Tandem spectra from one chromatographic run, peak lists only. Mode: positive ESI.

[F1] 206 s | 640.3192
637.2940 [22]
572.7401 [16]
497.1741 [16]
331.0789 [61]
316.0596 [33]
311.1643 [17]
299.1836 [22]
293.1321 [18]
281.1716 [100]
272.2240 [16]
253.0791 [21]
227.0737 [17]
178.0721 [20]
91.0312 [26]

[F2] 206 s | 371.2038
371.2015 [100]
362.0746 [11]
351.2235 [11]
325.1678 [13]
316.1499 [9]
254.0663 [9]
224.0203 [10]
207.0740 [19]
207.0485 [13]
195.0588 [8]
151.1108 [9]
147.0410 [11]
105.0162 [8]
97.0282 [10]

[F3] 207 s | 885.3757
885.3779 [100]
882.4230 [3]
579.2404 [2]
385.1714 [6]
331.1486 [3]
330.1466 [10]
261.1208 [5]
235.0984 [3]
231.0802 [2]
217.1100 [3]
157.1011 [9]
146.0600 [5]
137.0924 [3]
137.0692 [3]

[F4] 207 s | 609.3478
607.2607 [33]
607.2347 [28]
556.3163 [17]
328.2914 [17]
325.2699 [17]
308.2629 [19]
307.2641 [100]
291.2709 [29]
289.2524 [41]
287.2331 [17]
205.1930 [19]
165.1251 [33]
137.1319 [17]
107.0829 [16]

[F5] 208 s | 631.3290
631.3287 [100]
629.3168 [19]
629.2487 [17]
614.2029 [18]
613.3244 [15]
587.3411 [29]
585.3239 [16]
486.7172 [14]
449.6998 [14]
359.1620 [13]
260.1012 [14]
245.1290 [30]
205.0608 [14]
175.0378 [22]

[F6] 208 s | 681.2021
681.2010 [27]
679.3181 [18]
679.2531 [20]
677.8727 [18]
456.1852 [16]
376.1135 [37]
375.1081 [100]
317.0645 [51]
302.0463 [16]
281.0521 [16]
245.1068 [17]
179.1063 [17]
147.0378 [16]
112.0804 [16]

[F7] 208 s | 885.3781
885.3773 [100]
385.1818 [4]
331.1411 [5]
330.1432 [8]
312.1255 [4]
281.1508 [3]
276.0988 [5]
261.1176 [5]
259.0745 [5]
162.0551 [3]
157.0927 [3]
146.0580 [6]
145.0516 [3]
136.0761 [3]

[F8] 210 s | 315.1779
315.1780 [100]
313.2046 [8]
313.1650 [18]
299.2581 [10]
275.1279 [9]
263.1092 [8]
257.1484 [10]
219.0243 [7]
195.9428 [9]
168.0315 [10]
150.0678 [11]
147.1212 [8]
140.0702 [9]
133.0996 [8]

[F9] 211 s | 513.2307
513.2301 [100]
492.1610 [15]
488.1789 [13]
467.2236 [29]
451.2288 [21]
450.5380 [12]
345.1396 [11]
276.2070 [13]
215.1850 [13]
185.0745 [12]
178.0552 [11]
177.0624 [18]
167.0768 [12]
121.1011 [18]

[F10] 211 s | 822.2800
819.2109 [19]
643.2137 [30]
498.1453 [31]
497.1437 [100]
487.1779 [17]
483.1804 [18]
451.1484 [19]
287.0651 [25]
195.0655 [28]
180.0421 [25]
179.0338 [26]
165.0186 [20]
153.0290 [20]
149.0586 [33]

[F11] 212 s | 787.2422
784.4009 [13]
641.1905 [9]
480.1340 [10]
479.1308 [73]
313.0665 [10]
312.0954 [14]
311.0917 [100]
283.0942 [14]
279.0706 [17]
252.0790 [11]
179.0352 [10]
153.0167 [41]
129.0543 [15]
85.0263 [9]

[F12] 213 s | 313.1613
313.1635 [100]
311.2173 [5]
295.2139 [8]
286.0163 [11]
276.9267 [7]
251.0625 [5]
219.0209 [6]
183.0956 [12]
182.0766 [5]
167.0772 [8]
149.0578 [5]
137.1338 [9]
107.0913 [10]

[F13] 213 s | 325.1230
325.1261 [100]
323.1468 [20]
315.1414 [15]
314.1738 [16]
301.1483 [23]
300.1410 [36]
292.1381 [12]
271.1422 [15]
246.1362 [12]
245.0016 [13]
231.1621 [20]
209.0309 [12]
98.9427 [12]
84.9620 [13]

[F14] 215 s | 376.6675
376.6697 [100]
370.4337 [6]
355.1648 [10]
354.6574 [20]
353.6641 [10]
341.1574 [5]
340.6537 [6]
326.1425 [5]
291.1208 [6]
261.1124 [6]
245.0133 [5]
216.0460 [7]
199.0901 [5]
166.0809 [6]

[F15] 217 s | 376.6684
376.6712 [100]
367.6510 [13]
355.1575 [26]
354.6592 [37]
340.6602 [25]
332.6579 [10]
326.1429 [9]
292.1386 [7]
287.0121 [7]
281.0697 [7]
266.0311 [7]
197.0123 [9]
173.0386 [8]
147.1120 [8]

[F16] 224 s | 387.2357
387.2351 [100]
385.2243 [2]
368.6607 [1]
340.9939 [1]
331.0784 [1]
329.1345 [1]
325.0946 [1]
321.2492 [1]
298.0848 [1]
269.1306 [1]
231.1508 [2]
221.1215 [1]
193.0415 [1]
177.0598 [1]

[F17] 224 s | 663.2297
478.1970 [10]
469.1518 [12]
398.2366 [12]
386.6671 [10]
378.1425 [10]
361.0881 [25]
353.0864 [11]
276.1008 [11]
273.0694 [10]
217.0616 [12]
175.0416 [21]
149.0965 [100]
131.0843 [12]
121.1018 [68]

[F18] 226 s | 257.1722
257.1707 [100]
243.0166 [4]
241.0406 [2]
239.1479 [3]
237.1046 [4]
229.0828 [4]
226.1176 [3]
225.0618 [5]
223.0858 [3]
221.1507 [2]
210.1222 [2]
207.0536 [3]
157.1048 [3]
137.0900 [2]

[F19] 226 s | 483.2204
483.2193 [100]
390.1425 [3]
380.0681 [3]
377.1851 [3]
340.1129 [3]
331.0908 [3]
319.0859 [3]
295.0630 [3]
282.1682 [4]
265.0923 [3]
247.2480 [3]
223.0616 [5]
183.1164 [3]
173.1340 [3]

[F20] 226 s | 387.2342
387.2362 [100]
385.1100 [3]
376.6670 [3]
367.2623 [4]
333.0688 [3]
323.0497 [3]
293.0678 [3]
276.0631 [3]
202.9597 [3]
175.1298 [3]
163.0417 [3]
141.0880 [3]
139.1138 [2]
86.0324 [3]

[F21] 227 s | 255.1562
255.1580 [100]
237.1783 [7]
177.9870 [5]
161.0940 [4]
130.0804 [8]
101.0966 [10]
90.9524 [8]

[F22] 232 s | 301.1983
301.1963 [100]
299.1649 [11]
287.0259 [8]
255.1208 [8]
248.9944 [12]
247.1221 [19]
232.0916 [10]
209.1311 [17]
202.1054 [9]
179.0522 [13]
178.0393 [10]
131.0864 [11]
121.0938 [16]
98.9753 [10]

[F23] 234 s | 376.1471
376.1477 [100]
374.1605 [4]
368.1684 [3]
367.1374 [4]
355.0957 [4]
335.1122 [3]
328.3499 [3]
317.2103 [4]
206.0656 [3]
170.0651 [5]
150.0944 [3]
131.0637 [7]
130.0668 [16]
128.0494 [3]

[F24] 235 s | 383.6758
383.6758 [100]
375.1732 [7]
374.6709 [16]
370.1807 [4]
369.6707 [4]
369.1771 [4]
368.6704 [7]
360.6731 [5]
294.0960 [3]
288.0843 [2]
239.1055 [3]
225.1221 [3]
181.0482 [2]
177.1017 [3]

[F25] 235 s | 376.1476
376.1467 [100]
374.1595 [4]
373.6509 [3]
327.1604 [3]
326.1059 [5]
312.1173 [4]
269.0850 [6]
241.0897 [3]
229.0760 [3]
223.0950 [3]
191.0577 [3]
171.0435 [3]
164.0589 [3]
130.0655 [23]

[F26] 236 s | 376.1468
376.1481 [100]
374.1602 [3]
336.1507 [3]
307.1102 [2]
298.1135 [2]
284.1304 [3]
283.0807 [2]
243.0952 [3]
223.0915 [4]
216.0283 [3]
205.0910 [3]
203.0730 [3]
192.0730 [3]
130.0654 [14]

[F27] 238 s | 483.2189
483.2185 [100]
481.2701 [7]
469.2685 [6]
461.6665 [6]
430.6538 [6]
362.6626 [6]
355.0891 [6]
275.1442 [6]
260.0564 [6]
177.1268 [6]
163.1110 [6]
147.1136 [8]
133.1014 [10]
93.0730 [10]

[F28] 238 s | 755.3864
669.8599 [8]
508.3349 [10]
507.3145 [18]
490.3267 [19]
489.3186 [19]
471.3226 [10]
444.1467 [8]
376.1455 [9]
346.0654 [9]
284.1321 [9]
269.1707 [10]
241.1532 [8]
217.1745 [8]
165.0890 [100]

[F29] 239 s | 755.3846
508.3348 [13]
507.3308 [26]
490.3153 [21]
489.3206 [35]
444.1424 [8]
443.1268 [11]
346.0592 [14]
345.0584 [16]
337.2365 [14]
269.1714 [12]
229.1432 [9]
207.0623 [11]
177.0615 [9]
165.0890 [100]

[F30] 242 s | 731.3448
731.3470 [100]
729.3961 [21]
729.3161 [27]
728.4203 [19]
728.3819 [21]
567.2826 [16]
446.2484 [14]
441.1388 [14]
381.0905 [14]
353.0883 [14]
282.1445 [17]
231.0348 [17]
224.1003 [12]
141.0817 [12]

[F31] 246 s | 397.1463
397.1467 [100]
352.6645 [16]
350.9670 [14]
327.0389 [14]
325.1154 [23]
257.1199 [13]
255.0332 [11]
245.0034 [11]
243.0880 [12]
204.1277 [11]
204.1036 [15]
150.1028 [10]
149.1016 [20]
117.0877 [14]

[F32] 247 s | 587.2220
587.2280 [13]
407.1633 [15]
389.1587 [21]
371.1464 [21]
353.1318 [10]
339.1715 [8]
301.1515 [10]
267.1433 [15]
201.1262 [8]
177.1280 [32]
160.1192 [15]
159.1169 [100]
127.0379 [13]
117.0688 [12]

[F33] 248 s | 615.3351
615.3293 [100]
613.2389 [13]
493.2765 [14]
477.6793 [17]
463.1740 [15]
453.7197 [13]
395.3549 [15]
391.0134 [13]
363.1413 [13]
356.0702 [13]
339.1268 [17]
308.1217 [15]
221.0414 [16]
163.1236 [13]

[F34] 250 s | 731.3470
731.3490 [100]
727.3645 [19]
727.3344 [21]
726.1933 [17]
704.2896 [20]
569.2957 [18]
507.1828 [17]
397.0635 [15]
369.1245 [16]
334.0951 [17]
283.1091 [16]
247.0636 [17]
189.1216 [17]
127.0302 [17]

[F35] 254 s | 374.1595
374.1586 [63]
366.1559 [17]
333.1167 [30]
326.1169 [16]
325.1208 [100]
311.0721 [22]
293.1324 [34]
284.1323 [25]
244.0957 [37]
224.0795 [17]
174.0484 [16]
172.0799 [20]
149.0046 [27]
147.1215 [18]

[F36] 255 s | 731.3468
731.3388 [100]
729.3362 [20]
727.4581 [7]
433.1803 [6]
387.1619 [6]
317.1485 [11]
299.0662 [6]
268.0942 [7]
229.1392 [18]
221.0792 [8]
207.0632 [16]
193.0827 [8]
165.1289 [10]
85.0325 [8]

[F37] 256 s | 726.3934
536.2556 [47]
423.2565 [38]
419.1371 [90]
413.1868 [34]
367.2441 [54]
349.2304 [62]
297.1677 [42]
275.1971 [35]
269.1733 [100]
255.1570 [53]
247.1543 [38]
229.1395 [38]
221.0834 [40]
173.0482 [45]

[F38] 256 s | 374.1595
374.1562 [61]
333.1149 [29]
325.1207 [100]
318.1155 [18]
287.1194 [15]
268.1002 [16]
244.0941 [16]
228.0539 [15]
211.0661 [27]
202.0969 [15]
191.0700 [17]
167.0164 [15]
149.0137 [25]
112.9926 [21]

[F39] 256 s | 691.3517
552.1526 [7]
512.2905 [12]
511.2923 [10]
431.2260 [8]
413.2187 [18]
367.2441 [8]
349.2389 [16]
275.1901 [7]
270.1793 [14]
269.1750 [100]
253.1489 [7]
177.1256 [6]
177.0512 [9]
81.0708 [6]

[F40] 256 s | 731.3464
731.3444 [100]
729.3332 [6]
728.8413 [4]
604.2541 [3]
569.2882 [7]
407.2454 [2]
374.1540 [6]
347.0854 [6]
286.0955 [2]
271.1844 [2]
270.1679 [2]
244.0933 [2]
221.0828 [3]
147.0339 [2]

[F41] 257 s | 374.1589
374.1568 [79]
365.1475 [32]
364.1475 [10]
333.1196 [12]
325.1254 [100]
318.1143 [37]
305.1117 [10]
293.1287 [33]
252.0891 [11]
244.0939 [38]
244.0653 [8]
237.0890 [13]
227.0401 [10]
211.0572 [17]

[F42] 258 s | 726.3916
724.3668 [26]
569.3157 [20]
438.9669 [26]
419.1413 [26]
367.2495 [38]
349.2323 [30]
269.1736 [100]
257.1894 [18]
255.1638 [38]
221.0773 [26]
215.1083 [18]
163.0744 [26]
149.0978 [28]
107.0839 [18]

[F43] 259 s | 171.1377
171.1397 [100]
153.1349 [9]
132.0022 [13]
131.0897 [6]
131.0648 [13]
97.0658 [23]
95.0878 [41]
81.0671 [10]

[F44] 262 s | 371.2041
371.2034 [100]
369.1766 [7]
360.0902 [11]
340.7634 [7]
318.1102 [8]
317.0513 [7]
314.0768 [7]
309.1038 [8]
273.1314 [8]
251.1035 [10]
231.0531 [7]
199.1040 [9]
176.9741 [7]
168.0511 [7]

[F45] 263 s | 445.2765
445.2755 [100]
443.2648 [4]
425.3028 [4]
410.0635 [1]
398.1860 [2]
364.1176 [1]
353.0988 [2]
350.6700 [2]
323.0163 [2]
265.0746 [2]
255.1446 [1]
231.0919 [2]
187.0777 [1]
137.0595 [1]

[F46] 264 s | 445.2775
445.2757 [100]
443.3335 [2]
399.0298 [2]
329.2109 [2]
323.2001 [2]
323.0290 [3]
304.0913 [2]
298.2140 [2]
244.0951 [2]
223.0716 [2]
155.0589 [2]
109.0996 [2]
102.0654 [2]
95.0733 [2]

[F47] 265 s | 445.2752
445.2755 [100]
443.2722 [4]
416.1090 [5]
413.1189 [4]
408.8510 [4]
355.0513 [4]
353.2566 [4]
346.9820 [3]
327.1862 [4]
177.1156 [5]
169.1247 [4]
145.0277 [4]
138.9763 [5]
135.1198 [4]

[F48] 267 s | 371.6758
371.6747 [100]
362.6674 [4]
360.0831 [5]
350.6725 [3]
349.6604 [10]
344.0916 [4]
343.0796 [14]
341.1607 [7]
340.6565 [10]
328.1499 [7]
285.1419 [6]
262.1278 [5]
216.0914 [3]
172.0801 [3]

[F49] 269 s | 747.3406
747.3418 [100]
662.2694 [16]
661.2723 [42]
619.2543 [22]
499.2133 [11]
493.1528 [21]
395.1142 [12]
367.1146 [8]
363.0998 [9]
350.2489 [8]
347.0981 [11]
317.0752 [15]
229.1413 [11]
201.0385 [12]

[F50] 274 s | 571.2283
571.2296 [100]
569.2946 [4]
324.1783 [6]
323.1743 [24]
305.1606 [2]
267.1407 [2]
177.1274 [7]
160.1227 [5]
159.1165 [36]
147.0560 [6]
131.0876 [2]
127.0360 [3]
117.0691 [12]
115.0554 [4]

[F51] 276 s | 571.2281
571.2274 [100]
569.2922 [32]
324.1839 [3]
323.1751 [26]
305.1653 [3]
231.0517 [2]
177.1274 [6]
160.1238 [5]
159.1169 [23]
147.0560 [5]
127.0382 [2]
117.0686 [11]
115.0587 [2]
105.0705 [2]

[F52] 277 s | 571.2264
571.2275 [100]
569.2962 [75]
422.0513 [4]
373.6924 [3]
373.1379 [4]
324.1801 [10]
323.1700 [18]
306.1651 [5]
177.1243 [5]
169.0931 [3]
160.1190 [9]
159.1157 [17]
117.0677 [7]
109.0312 [6]

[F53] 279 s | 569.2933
569.2938 [100]
567.2768 [8]
526.7070 [3]
462.0041 [4]
448.1543 [3]
434.2216 [4]
429.2999 [3]
387.1923 [4]
345.1450 [3]
323.1829 [13]
270.1698 [3]
185.0997 [3]
159.1194 [6]
129.0538 [4]

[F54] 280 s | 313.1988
313.2000 [100]
311.1840 [7]
295.2327 [6]
295.1609 [4]
275.1259 [5]
223.0889 [5]
211.0859 [5]
191.0214 [5]
187.0913 [5]
183.8773 [3]
182.1633 [5]
177.1136 [4]
139.0986 [4]

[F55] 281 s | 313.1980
313.1968 [100]
311.1924 [7]
307.2640 [2]
300.1037 [4]
297.1850 [4]
278.0599 [3]
270.7805 [4]
266.9993 [2]
241.1380 [3]
209.1348 [3]
183.1196 [3]
183.1019 [2]
123.1131 [2]
109.1011 [3]

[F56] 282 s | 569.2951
569.2914 [100]
567.2755 [12]
560.8303 [12]
527.0202 [11]
526.5566 [12]
471.2205 [11]
369.2560 [12]
222.1061 [12]
206.9803 [12]
203.1808 [11]
189.0920 [13]
159.1147 [14]
137.1323 [16]
133.1059 [10]

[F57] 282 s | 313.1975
313.1992 [100]
311.1746 [4]
270.9818 [3]
264.0016 [5]
257.1898 [4]
233.1889 [3]
217.2111 [6]
183.1031 [3]
182.1190 [4]
181.0863 [3]
165.0905 [4]
165.0650 [4]
149.0578 [3]
132.0530 [4]

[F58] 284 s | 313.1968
313.1990 [54]
300.0627 [57]
299.0654 [14]
285.0359 [27]
283.0533 [22]
282.0510 [100]
271.0545 [20]
268.9953 [12]
254.0526 [44]
245.0976 [14]
223.1332 [25]
196.1183 [13]
176.1304 [12]
113.0414 [13]

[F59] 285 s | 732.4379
732.4303 [19]
730.3364 [38]
729.3306 [100]
693.4034 [24]
568.2811 [6]
567.2758 [16]
491.0956 [7]
467.3521 [23]
450.3473 [7]
449.3449 [17]
326.0374 [5]
280.8275 [5]
109.0292 [6]
89.0578 [9]

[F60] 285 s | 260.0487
260.0457 [66]
252.0339 [12]
242.9994 [14]
227.0466 [14]
227.0275 [14]
226.0459 [87]
225.0432 [100]
224.0636 [98]
223.0629 [33]
209.0211 [8]
207.0361 [8]
195.0353 [29]
186.0293 [25]
167.0562 [11]

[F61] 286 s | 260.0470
260.0442 [43]
228.0359 [10]
227.0384 [26]
226.0424 [40]
225.0428 [72]
224.0645 [100]
223.0657 [37]
207.0333 [10]
196.0314 [21]
195.0345 [23]
192.0013 [11]
186.0294 [33]
168.0271 [11]
167.0292 [11]

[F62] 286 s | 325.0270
325.0233 [31]
317.0429 [17]
316.0374 [14]
315.0412 [100]
309.2266 [13]
306.0200 [10]
297.0366 [78]
294.1055 [14]
263.0583 [12]
243.0031 [17]
226.9556 [15]
202.0972 [11]
167.1110 [15]
165.0882 [12]

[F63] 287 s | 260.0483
260.0481 [54]
229.0214 [16]
228.0260 [12]
227.0423 [48]
226.0437 [67]
225.0441 [100]
224.0677 [52]
223.0597 [52]
210.0349 [12]
195.0368 [34]
191.0069 [17]
187.0290 [14]
186.0323 [27]
141.0178 [21]

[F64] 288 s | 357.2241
357.2243 [100]
344.0836 [23]
330.0667 [9]
329.0582 [32]
315.0496 [13]
313.0717 [10]
311.0468 [11]
263.1984 [8]
211.1890 [8]
196.9951 [9]
169.0133 [8]
121.0986 [8]
90.9794 [8]
88.0895 [11]

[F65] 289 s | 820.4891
820.4985 [100]
817.2999 [14]
782.4807 [13]
781.4506 [45]
740.4354 [13]
739.4301 [16]
671.2433 [21]
556.4110 [21]
555.4058 [51]
538.4034 [22]
537.4030 [32]
367.0775 [19]
177.1112 [20]
133.0865 [21]

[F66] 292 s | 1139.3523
769.2371 [3]
768.2344 [9]
767.2303 [25]
397.1156 [3]
396.1135 [20]
395.1098 [100]
380.0863 [3]
365.0623 [7]

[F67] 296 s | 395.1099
395.1130 [100]
380.0833 [11]
366.0687 [19]
365.0562 [11]
363.7391 [13]
336.9125 [16]
323.6972 [14]
310.0882 [12]
282.9209 [13]
263.1353 [10]
247.1693 [9]
193.1292 [12]
145.1066 [10]
111.0813 [11]

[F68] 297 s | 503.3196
503.3188 [100]
501.3015 [29]
443.0772 [6]
418.0334 [4]
388.1697 [6]
374.1570 [7]
359.0934 [5]
346.1544 [6]
292.0583 [4]
287.0820 [4]
273.0374 [4]
207.1419 [4]
117.0929 [4]
115.0813 [4]

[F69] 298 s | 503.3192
503.3183 [100]
501.3041 [5]
488.3857 [3]
487.3043 [3]
483.6564 [3]
481.0403 [3]
457.3069 [3]
445.0449 [3]
424.9769 [3]
365.6568 [3]
363.2212 [3]
337.0601 [3]
209.8172 [4]
85.0308 [3]

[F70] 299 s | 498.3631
481.3326 [32]
336.1404 [32]
316.1041 [23]
284.1186 [34]
271.9917 [28]
233.1744 [44]
217.0334 [24]
175.1328 [100]
173.9907 [26]
117.0902 [64]
115.0723 [32]
105.0723 [24]
101.1036 [30]
81.0714 [23]

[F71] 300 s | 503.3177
503.3187 [100]
501.2954 [5]
501.2569 [2]
492.2116 [2]
490.6564 [3]
483.3475 [3]
480.6924 [2]
462.2000 [2]
340.6503 [2]
221.1539 [2]
181.0705 [3]
180.0259 [2]
175.1354 [4]
85.0285 [4]

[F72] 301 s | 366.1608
359.1594 [9]
357.6604 [13]
357.1575 [100]
321.0541 [15]
293.0611 [12]
285.1365 [9]
277.2105 [23]
242.1075 [9]
201.0040 [11]
191.0419 [11]
163.1509 [12]
162.0241 [10]
133.1022 [17]
107.0871 [16]

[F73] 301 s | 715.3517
715.3516 [100]
713.4424 [7]
711.3508 [9]
575.2449 [8]
554.2994 [11]
493.1359 [13]
401.1803 [6]
383.0706 [9]
362.3345 [7]
352.2553 [8]
351.2534 [8]
274.1136 [8]
259.2050 [7]
145.1155 [6]

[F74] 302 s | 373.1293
373.1314 [100]
371.2384 [6]
358.0969 [9]
343.0804 [15]
330.2005 [6]
329.1315 [6]
327.0445 [8]
315.0833 [10]
312.1164 [8]
219.1807 [6]
210.9417 [8]
169.0485 [7]
168.0082 [7]
150.0285 [5]

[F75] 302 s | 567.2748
567.2774 [100]
558.6072 [7]
546.1005 [7]
521.1304 [10]
495.1205 [8]
491.3792 [8]
479.2603 [7]
446.1873 [7]
320.0970 [7]
251.0941 [9]
244.1404 [6]
218.1303 [7]
205.0151 [6]
193.1156 [7]

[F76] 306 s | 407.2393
407.2416 [100]
405.2662 [13]
405.2276 [10]
383.8328 [6]
325.2187 [9]
241.0298 [7]
234.1467 [6]
223.1638 [6]
217.0836 [6]
207.1267 [9]
161.1474 [6]
109.0292 [5]
101.0600 [17]
99.9882 [5]

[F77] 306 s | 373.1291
373.1310 [100]
371.2379 [30]
358.1028 [14]
357.1000 [19]
348.2057 [19]
343.0796 [41]
343.0136 [17]
340.0913 [30]
327.0865 [23]
247.0842 [21]
239.1063 [13]
237.1450 [16]
163.0858 [13]
143.0980 [12]

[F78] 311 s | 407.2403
407.2395 [100]
405.2453 [4]
405.1516 [16]
399.2066 [4]
332.0404 [3]
313.1313 [4]
241.0694 [22]
226.0384 [3]
188.0236 [3]
175.1223 [3]
175.0254 [4]
143.1028 [4]
139.0561 [4]
137.1375 [3]

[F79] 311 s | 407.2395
407.2408 [100]
405.1546 [11]
398.1927 [7]
349.1736 [6]
336.6667 [7]
309.2316 [6]
303.1063 [5]
242.0840 [8]
241.0701 [10]
239.0571 [6]
211.0227 [5]
209.0104 [5]
103.0366 [5]
90.9858 [6]

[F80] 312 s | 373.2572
373.2563 [100]
360.0844 [6]
359.0853 [4]
358.1077 [4]
357.1819 [4]
345.0529 [4]
331.0471 [4]
329.0938 [5]
328.0705 [3]
318.0663 [3]
314.0760 [4]
246.9837 [3]
197.0066 [4]
186.0711 [4]

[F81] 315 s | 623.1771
623.1741 [100]
616.6514 [7]
425.1235 [8]
416.0929 [19]
409.1127 [8]
409.0840 [7]
407.0432 [6]
401.0727 [45]
395.0750 [8]
392.0648 [8]
329.0474 [7]
320.0364 [8]
299.0557 [5]
233.0371 [16]

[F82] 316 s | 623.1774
623.1762 [100]
615.6660 [8]
608.6501 [9]
593.6276 [12]
437.7140 [8]
425.1218 [22]
416.0952 [12]
409.0855 [17]
402.0668 [10]
401.0644 [72]
386.0582 [11]
233.2015 [7]
225.0277 [8]
210.9547 [10]

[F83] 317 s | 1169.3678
828.2778 [3]
827.2520 [5]
769.2322 [2]
768.2327 [8]
767.2316 [17]
427.1288 [3]
426.1261 [19]
425.1207 [100]
410.1019 [5]
396.0780 [3]
395.0735 [7]
367.1095 [2]
366.1022 [10]
365.0994 [57]

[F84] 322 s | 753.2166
712.0095 [6]
700.7808 [8]
496.2644 [7]
411.1004 [12]
408.2375 [9]
366.1005 [41]
365.1637 [7]
365.1000 [100]
343.1145 [5]
335.0443 [7]
287.1592 [6]
269.1761 [8]
182.0863 [6]
87.0462 [8]

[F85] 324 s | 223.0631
223.0622 [100]
215.9862 [15]
210.0079 [13]
209.0215 [25]
208.0325 [17]
199.0062 [12]
194.9872 [14]
181.0356 [14]
166.0801 [20]
148.9958 [27]

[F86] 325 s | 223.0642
223.0630 [100]
210.0263 [25]
209.0080 [44]
208.9730 [34]
208.9120 [21]
207.0319 [31]
206.0943 [39]
196.9733 [33]
180.9890 [40]
176.9773 [14]
169.0245 [31]
157.0282 [16]
152.0004 [15]
109.1067 [25]

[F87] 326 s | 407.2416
407.2417 [100]
405.2219 [5]
405.1427 [7]
383.0905 [4]
378.2638 [4]
374.7674 [5]
373.6757 [4]
345.0333 [5]
340.1168 [4]
328.1493 [4]
254.1514 [5]
224.1435 [4]
127.0732 [4]
81.0379 [5]

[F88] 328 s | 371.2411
371.2416 [100]
369.2972 [7]
369.2245 [11]
356.9573 [8]
344.1059 [8]
335.1855 [8]
296.0577 [5]
258.0678 [8]
224.0934 [10]
215.0270 [6]
198.0155 [8]
151.0355 [6]
117.0416 [6]
101.0950 [6]

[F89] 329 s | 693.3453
693.3450 [100]
576.1232 [8]
553.1959 [8]
533.2183 [12]
469.1985 [10]
457.0855 [8]
445.0966 [11]
395.0622 [11]
372.1677 [8]
327.0875 [9]
295.0604 [8]
285.1676 [17]
208.1431 [10]
82.0404 [10]

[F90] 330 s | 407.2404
407.2406 [100]
405.2187 [13]
385.1266 [7]
368.1733 [9]
367.1222 [7]
347.0799 [7]
340.9468 [7]
305.1585 [7]
303.1115 [9]
285.1910 [15]
172.1203 [8]
171.0455 [10]
166.0621 [9]
107.0917 [7]

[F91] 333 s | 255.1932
255.1928 [100]
236.0547 [9]
203.0233 [8]
192.1450 [4]
177.1604 [6]
172.9511 [5]
168.9312 [5]
161.9725 [5]
129.9980 [14]
123.0957 [8]
103.0784 [7]

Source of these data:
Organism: Citrus sinensis
MS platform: maXis 4G
Material: leaf
Extract: ethanol (100%)
Title: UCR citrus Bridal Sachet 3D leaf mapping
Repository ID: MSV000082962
